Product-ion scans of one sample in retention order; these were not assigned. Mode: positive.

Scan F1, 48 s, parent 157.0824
strong (>30%): 157.0809
medium (5-30%): 107.0006 133.9701 125.0044 124.0943 153.8427

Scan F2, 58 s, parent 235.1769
strong (>30%): 235.1790
medium (5-30%): 86.0993 225.0245 213.9828
weak (<5%): 233.1726 175.0925

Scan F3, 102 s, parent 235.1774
strong (>30%): 235.1801
medium (5-30%): 86.0988 212.9646 217.1037
weak (<5%): 121.1016 155.1644

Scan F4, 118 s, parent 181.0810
strong (>30%): 181.0840
medium (5-30%): 163.0008 139.9647 157.9471
weak (<5%): 178.8214 124.0350

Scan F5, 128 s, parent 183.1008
strong (>30%): 183.0987 159.9684 165.0863
medium (5-30%): 123.0784 177.9785 97.0597 97.9686 165.0240 160.9691 113.9635 154.0935 177.8298 165.0500 131.9768

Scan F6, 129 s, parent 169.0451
strong (>30%): 141.0515 154.0263
medium (5-30%): 151.0733 148.0161 126.0228

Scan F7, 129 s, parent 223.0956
strong (>30%): 223.0937
medium (5-30%): 195.0007 161.0140 195.1215 207.0923 183.0271

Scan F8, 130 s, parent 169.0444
strong (>30%): 169.0479
medium (5-30%): 109.0579 109.0321 141.0508 154.0205 131.9737

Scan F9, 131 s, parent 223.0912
strong (>30%): 223.0929
medium (5-30%): 180.9493 207.1052 196.1125

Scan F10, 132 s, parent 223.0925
strong (>30%): 223.0932
medium (5-30%): 177.0845 170.0521
weak (<5%): 141.1210 193.0099 159.9621

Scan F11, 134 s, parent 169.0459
strong (>30%): 169.0483
medium (5-30%): 141.0555 109.0274
weak (<5%): 110.0331 85.0276 154.0331

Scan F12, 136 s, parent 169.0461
strong (>30%): 169.0488
medium (5-30%): 141.0523 109.0266
weak (<5%): 109.0653 151.0377 142.0554 98.9515 125.0573 116.0298 93.0354 143.0950 126.0250

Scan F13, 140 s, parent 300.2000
strong (>30%): 283.1771
medium (5-30%): 284.1828 133.0865 195.1253 177.1128 283.0546 284.0249
weak (<5%): 257.2369 283.0127 300.1956 221.1272 245.0701 168.0417 216.9442 173.0966 178.1161 273.0681 265.1633 228.1086 239.1492 266.1366 192.7833 200.9102 272.8908

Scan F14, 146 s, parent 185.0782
strong (>30%): 185.0796 153.0495
medium (5-30%): 125.0962 170.0555 154.0642 180.0136 168.0982

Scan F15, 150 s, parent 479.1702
strong (>30%): 251.1230 209.0802 281.1005 233.1156 477.2113 115.0354 142.0275 148.0470
medium (5-30%): 185.0805 347.1315 279.0327 145.0511 228.0874 210.0822 184.0703 415.8713 109.0297 227.0892 275.0903 295.1162 92.0687 194.0578 477.2413 103.0364 269.1099 253.1306 360.2473 186.0816 378.0931 317.1234 398.2124 167.0603 196.0634 376.1151 260.0766 329.1277

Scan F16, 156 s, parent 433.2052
strong (>30%): 433.2055 415.2580
medium (5-30%): 416.2693 283.0611 394.0858 177.1124 303.0821 237.1291 265.1587 330.9901 219.0121 282.9891
weak (<5%): 205.0793 209.0814 133.0858 207.0694 184.1306 225.1595 393.3363 422.9305 431.2445 327.2079 249.0668 356.6812

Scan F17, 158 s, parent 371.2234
strong (>30%): 133.0849 177.1113 226.9451 178.1138 209.9895 134.0837 131.0678 237.1097 369.2194 293.0814 265.1117 356.0598 255.9775 323.1035 214.0569 194.9431 309.1887 262.1480 353.1653 369.1428 369.2020
medium (5-30%): 181.0749 313.0903 266.1649 327.1693 118.9861

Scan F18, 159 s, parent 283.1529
strong (>30%): 281.1379 265.1317 89.0580 93.0717 209.0823 179.9926 267.1339 267.1857 243.2263
medium (5-30%): 264.1737 229.1205

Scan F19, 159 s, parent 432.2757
strong (>30%): 415.2552 432.2786
medium (5-30%): 175.0800 177.1025 133.0937 219.1279 409.0039 321.0688 191.0455 89.0609 416.2620 283.1720 281.1437 181.0492 373.1431 397.2478 223.1273 403.2688
weak (<5%): 269.0670

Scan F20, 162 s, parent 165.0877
strong (>30%): 165.0851
medium (5-30%): 124.0851 145.0108 162.0034 133.0122 143.0335

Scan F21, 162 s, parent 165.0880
strong (>30%): 165.0862
medium (5-30%): 123.0977 137.1055 120.0887 125.9806 149.1053

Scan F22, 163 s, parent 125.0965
strong (>30%): 125.0955
medium (5-30%): 107.0866

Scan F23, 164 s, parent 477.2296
strong (>30%): 477.2283 107.0504 133.0874
medium (5-30%): 149.0641 459.2837 460.2663 376.1570 460.3251 327.2167 295.0968 127.0393 211.0593 291.1292 133.0542 191.1042 267.0591 275.1267 273.0961 263.1334 371.2357 179.1150 97.0273 333.0733 390.1345 373.1192 130.0843 462.2840 209.1191 221.0999 443.1234 251.1274 475.3183 283.1780 196.0287 335.1140 455.3008

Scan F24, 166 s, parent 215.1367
strong (>30%): 172.1314
medium (5-30%): 197.1283 154.1167 173.1327 183.0220 162.0095 109.0985 155.1198 156.9750 198.1496 168.0111 192.0200
weak (<5%): 133.1037

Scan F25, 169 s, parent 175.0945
strong (>30%): 175.0945 157.0849
medium (5-30%): 139.0697 147.0432 170.0116 112.0842 144.9541 111.0803 90.8984

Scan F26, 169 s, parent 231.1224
strong (>30%): 231.1187
medium (5-30%): 202.8502 170.0090 204.0128 213.0430 126.0563 147.0728 168.0684 184.1709 215.1301 176.0926 214.0468 175.0644

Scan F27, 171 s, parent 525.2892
strong (>30%): 525.2914
medium (5-30%): 283.1447 267.1564 342.1307 163.0698 369.1148 275.1027 279.1236 317.1481 210.0767 265.0959 151.0358 343.1061 315.0848 327.0812 462.1285 327.7163 307.1513
weak (<5%): 283.8941 382.1197 452.1749 468.2131 455.0168 491.1377 259.0703 493.2027 522.3258 219.1009 232.0053 297.1319 523.2056 339.1424 522.2603 298.1574 481.1075 309.1198

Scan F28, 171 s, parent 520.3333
strong (>30%): 503.3065 520.3361 133.0874 504.3070
medium (5-30%): 249.1292 297.1054 459.2874 265.1477 345.1512 134.0890 501.0454 459.2352 253.1261 337.8949 237.9663 177.1172 267.1587 329.1231 330.0920 347.1097 249.0034 482.1642 451.2463 505.2929 308.1149 183.0626 313.1317 247.1003 163.0835 450.1378 501.2740

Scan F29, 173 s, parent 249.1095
strong (>30%): 249.1115
medium (5-30%): 231.1001 240.0718 183.0751 215.0243 231.0668 241.9944 145.0602 229.0927 185.0595 157.0671 116.0609 233.0733 206.0788
weak (<5%): 162.0992 219.0950 187.0683 185.0194 187.0818

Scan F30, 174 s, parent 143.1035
strong (>30%): 125.0972 143.1069
medium (5-30%): 98.1040

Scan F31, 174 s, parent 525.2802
strong (>30%): 181.0455 325.1464 297.1083 365.1311 151.0362 167.0661 367.1082 220.1116 452.1718 522.1984
medium (5-30%): 333.0440 238.0909 409.0628 308.1312 522.2650 523.2595 213.0811 246.1114 281.0671 493.1666 281.1364 313.1058 201.0967 304.0953 409.0251 349.2053 191.0703 360.1121 229.0635 190.1407 246.1545 269.8493 225.0698

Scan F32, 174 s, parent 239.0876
strong (>30%): 239.0869
medium (5-30%): 125.0970 161.0656 81.0712 217.0677 220.1004 193.0757 179.1313 192.1476
weak (<5%): 150.9276

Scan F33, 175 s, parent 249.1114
strong (>30%): 249.1100
medium (5-30%): 187.0750 189.0967
weak (<5%): 161.0961 231.0954 159.0902 161.0528 148.0777 202.0618 201.0467 86.0974 170.0672 221.0492 201.0852 173.0971 165.0870 188.0694 162.1001 233.1122 164.1017 231.1353 232.0973 203.0680 237.0278 173.0537 218.0856 233.1029 171.0004

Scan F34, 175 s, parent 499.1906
strong (>30%): 499.1971
medium (5-30%): 223.0666 128.0393 469.0613 247.0994
weak (<5%): 331.0663 426.2914 185.0061 495.2400 268.1595 265.1105 467.1726 169.0403 497.1685 239.0842 253.9524 337.1369 481.1412

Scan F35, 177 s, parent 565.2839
strong (>30%): 563.1379 565.2865
medium (5-30%): 365.0835 133.0901 547.3263 279.1341 563.1889 367.1940 323.1538 311.1423 181.0541 283.1546 406.0900 237.1353 309.1273 309.0018 167.0641 281.1410 547.0870 437.0695 349.1240 319.1122 333.0256 527.0850 501.1745 548.3684 307.1067 366.0716 290.0982 309.1659 347.1513 177.0903 499.1796 265.1462 349.0394 537.3417

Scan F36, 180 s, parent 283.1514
strong (>30%): 283.1479
medium (5-30%): 225.1017 237.1017 265.1339 99.0794 123.0385 165.0926 188.0870 167.0694 251.0844 240.1094 89.0588 251.1604 265.1767 222.2358 124.0429 202.0920 267.0874 155.1133
weak (<5%): 253.1053 263.9424 208.8550 174.2064 206.9824

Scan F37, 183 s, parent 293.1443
strong (>30%): 189.1272 264.0757 211.1307 211.0724 239.1704 177.0245 139.0457 291.1522

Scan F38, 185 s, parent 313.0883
strong (>30%): 151.0376 169.0523 205.9967 311.1507
medium (5-30%): 203.1161 233.0620 149.1299 94.0740 191.1053 237.0411 234.0701 99.0485 222.1102 255.0289 304.0305 177.1635 234.0878 211.0755 167.0699 279.1330 273.0138 193.0632 239.0415 125.0972 257.0986 288.9989 293.1945 231.1362 251.2366 295.0920 292.0261
weak (<5%): 181.0412

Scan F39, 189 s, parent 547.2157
strong (>30%): 547.2183
medium (5-30%): 267.1565 201.0385 163.0742 155.1149 181.0471 337.1624 365.0820 395.0312 251.1615 271.1001 355.2165 512.1848 221.1128 329.1686 266.1497 123.0457 291.1962 156.0685 194.0898 346.1696 191.0751 177.0636 228.8055 247.0965 415.2138 403.1915 297.9242 347.1588 453.9492 541.1380
weak (<5%): 401.1345 265.1030 327.1614 209.0453 313.1544

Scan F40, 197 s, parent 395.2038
strong (>30%): 395.1985
medium (5-30%): 393.2365 162.0657 183.0631 199.0909 301.1842 211.0983 168.0674 377.1465 167.0634 361.2462 179.0645 149.0263 311.0949 339.0826 239.0798 97.0220 89.0594
weak (<5%): 233.0615 253.0775 326.0493 343.1228 221.1145 288.0745 308.0796 291.1183 219.1166 295.1157 331.1135 332.6509 197.1497 393.1847 267.1841 355.3093

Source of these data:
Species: Homo sapiens
MS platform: maXis
Preparation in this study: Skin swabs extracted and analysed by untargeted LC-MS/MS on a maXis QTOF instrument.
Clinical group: healthy
Material: skin swab
Data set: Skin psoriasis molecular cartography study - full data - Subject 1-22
